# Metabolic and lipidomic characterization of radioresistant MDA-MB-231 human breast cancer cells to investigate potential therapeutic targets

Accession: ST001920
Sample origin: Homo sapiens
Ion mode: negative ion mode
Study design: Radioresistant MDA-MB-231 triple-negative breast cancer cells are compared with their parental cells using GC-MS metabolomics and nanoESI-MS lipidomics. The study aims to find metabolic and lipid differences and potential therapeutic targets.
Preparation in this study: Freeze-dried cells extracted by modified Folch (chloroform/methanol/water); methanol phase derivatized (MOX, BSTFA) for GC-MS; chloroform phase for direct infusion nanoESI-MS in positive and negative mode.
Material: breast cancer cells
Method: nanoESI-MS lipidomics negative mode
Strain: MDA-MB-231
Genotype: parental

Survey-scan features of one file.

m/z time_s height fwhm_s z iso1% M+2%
785.3 99 6.8e3 5 - - -
559.0 99 6.8e3 15 - - -
562.0 99 7.6e3 10 - - -
584.9 99 1.2e4 1 1 55 -
587.4 99 6.6e3 4 1 47 -
786.7 100 1.0e4 12 - - -
608.6 100 5.8e3 9 - - -
537.2 100 1.3e4 5 - - -
562.4 100 1.2e4 2 - - -
565.2 100 1.2e4 8 - - -
594.2 100 9.6e3 6 - - -
788.5 100 1.0e4 6 - - -
535.1 100 1.0e4 5 - - -
887.6 100 7.0e3 10 - - -
611.0 100 6.1e3 12 - - -
885.6 101 8.0e3 5 - - -
558.9 101 6.7e3 16 - - -
611.1 101 6.2e3 8 - - -
760.0 101 7.3e3 3 - - -
566.2 101 8.5e3 10 - - -
760.3 101 7.4e3 12 - - -
587.1 102 8.4e3 6 - - -
787.9 102 7.2e3 3 - - -
785.7 102 9.7e3 5 - - -
747.6 102 6.7e3 4 - - -
563.9 102 9.7e3 4 - - -
788.6 102 8.3e3 1 - - -
562.1 102 6.4e3 2 - - -
786.3 102 1.0e4 4 - - -
593.7 102 6.2e3 1 - - -
560.9 103 7.2e3 14 - - -
609.1 103 6.8e3 10 - - -
760.5 103 7.6e3 2 - - -
536.7 103 1.1e4 1 - - -
535.1 103 1.0e4 6 - - -
595.1 103 5.8e3 3 - - -
558.7 103 6.2e3 6 - - -
586.5 103 6.9e3 3 - - -
759.8 103 6.3e3 5 - - -
537.1 104 1.3e4 11 1 37 -
562.2 104 9.9e3 11 - - -
586.8 104 8.9e3 12 - - -
536.6 104 7.8e3 1 - - -
785.7 104 9.7e3 11 - - -
509.0 104 6.5e3 5 - - -
885.6 104 9.2e3 4 - - -
608.9 104 6.7e3 11 - - -
583.9 104 6.4e3 2 - - -
786.8 105 8.6e3 6 - - -
610.6 105 6.4e3 17 - - -
584.9 105 1.3e4 17 - - -
564.4 105 1.1e4 4 - - -
594.2 105 9.2e3 3 1 50 -
561.4 105 7.8e3 4 - - -
887.6 105 6.9e3 7 1 59 -
786.2 105 1.1e4 5 - - -
562.5 105 7.8e3 1 - - -
610.3 105 6.8e3 12 - - -
609.2 105 6.0e3 6 - - -
564.2 105 1.2e4 16 - - -
539.1 105 5.9e3 5 - - -
563.1 106 1.7e4 6 - - -
509.1 106 5.9e3 9 - - -
535.1 106 1.0e4 9 - - -
586.0 106 7.1e3 11 - - -
760.5 106 7.9e3 6 1 63 -
616.1 106 5.9e3 6 - - -
587.1 106 8.0e3 9 - - -
786.2 107 1.1e4 7 - - -
535.3 107 8.9e3 1 - - -
566.3 107 7.0e3 1 - - -
747.5 107 6.7e3 4 - - -
536.5 107 6.0e3 2 - - -
536.4 107 7.1e3 3 - - -
559.1 107 6.9e3 5 - - -
584.5 107 1.1e4 3 - - -
562.6 107 1.1e4 1 - - -
563.8 107 9.9e3 3 - - -
564.9 107 1.2e4 10 - - -
537.0 108 1.3e4 5 - - -
582.9 108 6.5e3 14 - - -
760.4 108 7.5e3 3 - - -
584.4 108 9.8e3 4 - - -
885.6 108 8.6e3 6 - - -
586.1 108 6.7e3 5 - - -
568.3 108 5.8e3 3 1 29 -
564.7 108 7.8e3 2 - - -
568.2 108 6.0e3 11 1 28 -
561.5 109 5.9e3 1 - - -
786.7 109 9.0e3 4 - - -
887.7 109 7.3e3 4 - - -
596.2 109 5.9e3 11 - - -
786.4 110 1.1e4 6 - - -
594.2 110 1.0e4 10 - - -
885.7 110 7.4e3 1 1 84 -
747.6 110 6.2e3 5 - - -
536.2 110 6.2e3 8 - - -
610.5 110 6.5e3 9 - - -
565.8 110 6.0e3 3 - - -
539.0 110 6.2e3 7 1 50 -
537.3 110 1.2e4 1 - - -
536.0 110 6.2e3 7 - - -
594.4 111 9.2e3 2 - - -
609.2 111 6.1e3 4 - - -
566.5 111 5.9e3 1 1 47 -
788.4 111 9.7e3 7 1 50 -
584.3 111 9.5e3 3 - - -
786.1 111 1.1e4 2 - - -
565.1 111 1.1e4 6 - - -
835.6 111 5.8e3 8 1 64 -
566.1 112 8.1e3 6 - - -
788.1 112 7.9e3 3 - - -
564.1 112 1.1e4 9 - - -
885.6 112 8.3e3 3 - - -
887.6 112 6.9e3 4 1 54 -
563.6 112 1.0e4 1 - - -
562.8 112 1.5e4 3 - - -
587.1 112 8.4e3 5 - - -
561.4 112 7.1e3 3 - - -
785.3 112 5.8e3 3 - - -
537.0 113 1.2e4 2 1 41 -
578.1 113 6.1e3 13 - - -
610.5 113 6.7e3 1 - - -
609.2 113 6.2e3 2 - - -
786.1 113 1.1e4 5 - - -
885.6 113 8.8e3 3 - - -
760.0 113 7.6e3 7 - - -
608.5 113 6.3e3 3 - - -
610.8 113 5.9e3 5 - - -
595.1 113 6.1e3 7 - - -
535.4 114 8.6e3 3 - - -
585.1 114 1.2e4 17 - - -
583.2 114 6.2e3 5 - - -
760.7 114 7.1e3 6 - - -
747.6 114 6.4e3 8 - - -
587.3 115 6.2e3 1 - - -
564.2 115 1.1e4 6 - - -
587.0 115 9.1e3 4 - - -
887.7 115 6.5e3 1 - - -
536.5 115 8.8e3 6 - - -
509.1 115 6.2e3 4 - - -
537.1 115 1.3e4 6 - - -
565.1 115 1.2e4 9 - - -
787.9 115 5.8e3 3 - - -
887.6 115 7.2e3 6 - - -
609.0 116 6.7e3 3 - - -
563.3 116 1.7e4 2 - - -
885.6 116 8.0e3 4 1 66 -
586.6 116 7.2e3 2 - - -
559.1 117 6.8e3 8 - - -
585.2 117 1.1e4 2 - - -
535.4 117 8.4e3 1 - - -
610.4 117 6.1e3 4 - - -
785.7 117 8.9e3 5 - - -
534.8 117 7.3e3 3 - - -
594.4 118 8.9e3 1 - - -
565.2 118 9.4e3 1 - - -
886.8 118 5.9e3 2 - - -
760.6 118 7.3e3 4 - - -
566.3 118 7.8e3 2 - - -
